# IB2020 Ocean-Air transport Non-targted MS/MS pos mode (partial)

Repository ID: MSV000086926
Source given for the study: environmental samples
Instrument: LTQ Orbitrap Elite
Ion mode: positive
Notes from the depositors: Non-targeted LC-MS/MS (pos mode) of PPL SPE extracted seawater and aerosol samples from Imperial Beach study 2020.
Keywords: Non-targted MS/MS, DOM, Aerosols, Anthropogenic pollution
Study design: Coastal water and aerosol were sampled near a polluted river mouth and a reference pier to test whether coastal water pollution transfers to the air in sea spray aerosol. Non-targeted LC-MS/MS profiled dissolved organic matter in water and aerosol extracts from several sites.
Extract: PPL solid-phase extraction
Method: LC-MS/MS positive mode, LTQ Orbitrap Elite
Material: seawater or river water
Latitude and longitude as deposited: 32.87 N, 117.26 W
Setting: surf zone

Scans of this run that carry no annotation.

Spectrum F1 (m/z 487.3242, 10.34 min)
54.151 999

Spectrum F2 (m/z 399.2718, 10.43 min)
399.270 999
399.307 102

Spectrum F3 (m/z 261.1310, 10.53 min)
177.127 6
243.211 6
261.130 999

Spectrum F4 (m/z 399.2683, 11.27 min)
69.070 37
83.085 20
101.095 23
109.101 21
199.072 28
221.095 36
261.126 30
273.128 21
275.141 18
301.158 34
315.173 37
381.311 34
399.267 999

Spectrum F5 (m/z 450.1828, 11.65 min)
338.056 104
394.119 999
395.126 40
450.181 327

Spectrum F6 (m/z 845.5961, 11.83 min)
845.592 999
845.729 33
845.793 28

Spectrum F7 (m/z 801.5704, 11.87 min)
801.567 999
801.694 36
801.753 31

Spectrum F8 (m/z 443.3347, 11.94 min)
80.948 11
385.177 132
443.339 999

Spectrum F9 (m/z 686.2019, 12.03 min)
91.057 434
149.045 106
167.055 432
225.042 307
227.036 120
239.094 577
240.096 139
241.091 145
285.010 109
299.060 292
301.057 168
355.070 198
356.070 200
357.067 366
359.027 999
360.027 611
361.025 991
431.085 134

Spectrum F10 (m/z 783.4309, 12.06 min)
270.985 101
273.179 82
329.027 48
555.219 999
556.220 66
783.427 489

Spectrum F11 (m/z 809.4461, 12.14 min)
270.985 141
273.178 70
299.195 114
329.025 99
429.317 49
473.343 48
517.367 49
555.219 999
581.235 523
809.440 790

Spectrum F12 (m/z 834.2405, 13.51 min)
91.057 236
149.044 170
167.055 561
225.042 287
239.094 800
240.095 229
241.091 227
285.008 188
299.061 999
300.061 356
301.059 398
355.069 647
356.069 310
357.067 458
359.027 379
360.028 168
361.025 232
373.079 145

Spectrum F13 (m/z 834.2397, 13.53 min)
91.057 270
149.044 161
167.055 600
225.043 294
239.094 875
240.095 255
241.091 207
285.008 158
299.061 999
300.061 328
301.058 426
344.974 153
355.069 682
356.069 379
357.067 494
359.027 439
360.028 180
361.026 274

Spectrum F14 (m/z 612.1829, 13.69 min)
91.057 461
149.044 113
167.055 352
239.094 606
240.095 183
241.091 293
285.009 197
287.010 134
299.061 395
300.061 180
301.058 359
303.019 133
355.068 641
356.069 399
357.067 999
373.077 128
375.077 202
420.992 205

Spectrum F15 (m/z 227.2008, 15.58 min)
83.918 12
91.099 10
91.896 10
100.111 102
110.026 10
111.924 14
172.919 12
182.836 14
199.074 20
199.111 31
200.244 11
209.164 162
227.199 999
